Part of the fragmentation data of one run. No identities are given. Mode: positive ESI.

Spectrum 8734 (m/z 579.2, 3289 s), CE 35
[384.9,3]; [481.3,2]; [493.2,4]; [495.3,1]; [515.2,2]; [517.2,4]; [533.1,1]; [534.6,6]; [535.3,100]; [561.2,26]; [562.6,3]; [565.3,1]; [570.4,2]; [579.0,1]

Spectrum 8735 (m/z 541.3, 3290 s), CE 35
[275.2,14]; [276.1,11]; [277.2,21]; [293.1,37]; [294.2,10]; [295.2,22]; [349.0,8]; [366.2,9]; [397.2,7]; [463.2,14]; [489.3,12]; [507.0,48]; [516.1,7]; [524.9,100]

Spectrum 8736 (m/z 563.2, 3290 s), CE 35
[271.1,2]; [297.2,2]; [315.2,3]; [459.3,2]; [477.3,3]; [501.2,14]; [517.0,2]; [519.2,100]; [520.3,1]; [545.3,42]

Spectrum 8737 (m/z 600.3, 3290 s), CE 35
[179.0,62]; [215.0,5]; [233.1,9]; [275.2,12]; [289.9,7]; [291.2,7]; [293.1,23]; [308.1,100]; [368.2,44]; [395.2,5]; [453.3,99]; [471.1,68]; [553.5,4]; [582.2,18]

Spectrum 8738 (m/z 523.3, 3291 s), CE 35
[199.0,56]; [217.1,18]; [257.1,59]; [275.2,59]; [328.8,22]; [365.4,34]; [383.4,45]; [397.1,17]; [437.2,40]; [444.5,17]; [461.3,52]; [479.3,51]; [487.1,19]; [505.2,100]

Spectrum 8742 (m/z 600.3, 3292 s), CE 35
[178.9,46]; [233.1,4]; [275.2,15]; [291.3,5]; [293.2,37]; [308.2,98]; [356.2,3]; [368.1,33]; [453.2,100]; [454.3,4]; [471.3,74]; [502.3,3]; [525.3,5]; [582.2,19]

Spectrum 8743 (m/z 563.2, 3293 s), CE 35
[271.0,1]; [297.2,2]; [315.2,2]; [459.2,1]; [477.2,5]; [501.4,12]; [517.0,2]; [519.4,100]; [520.3,1]; [533.0,1]; [545.2,56]; [546.2,2]

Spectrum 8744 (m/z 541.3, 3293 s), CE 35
[276.3,30]; [277.3,16]; [293.1,30]; [294.2,21]; [295.3,20]; [331.1,9]; [349.3,8]; [445.3,7]; [489.3,11]; [507.0,49]; [516.6,9]; [522.5,17]; [525.1,100]; [529.5,13]

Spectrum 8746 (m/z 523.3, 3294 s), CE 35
[199.1,28]; [241.2,16]; [257.3,94]; [275.2,34]; [347.2,33]; [362.1,19]; [383.3,33]; [419.0,17]; [461.2,28]; [469.1,16]; [479.2,41]; [481.2,24]; [487.2,22]; [505.2,100]

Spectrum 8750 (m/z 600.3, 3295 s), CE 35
[179.0,23]; [233.0,3]; [257.2,2]; [275.2,10]; [293.2,12]; [308.1,38]; [368.2,15]; [393.4,1]; [453.3,32]; [471.1,100]; [510.2,1]; [525.6,1]; [537.0,1]; [582.4,9]

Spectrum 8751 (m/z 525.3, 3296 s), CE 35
[157.0,3]; [171.1,5]; [185.0,7]; [193.1,3]; [199.1,7]; [201.1,7]; [203.1,6]; [241.1,7]; [259.2,100]; [261.2,5]; [277.2,15]; [327.1,3]; [489.1,5]; [507.1,16]

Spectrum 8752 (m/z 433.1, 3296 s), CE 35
[275.5,11]; [329.1,25]; [335.3,34]; [342.7,16]; [345.2,12]; [351.1,17]; [351.9,10]; [369.2,22]; [387.1,11]; [401.7,15]; [414.4,35]; [415.2,100]; [423.9,11]; [426.5,12]

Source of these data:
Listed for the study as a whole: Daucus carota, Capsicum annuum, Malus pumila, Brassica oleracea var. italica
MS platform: LTQ-FT (Thermo Fisher Scientific)
Sample: organism: Brassica rapa var. pekinensis; isolate: KDRI2022_SE62_KP005; tissue: shoot
Dataset: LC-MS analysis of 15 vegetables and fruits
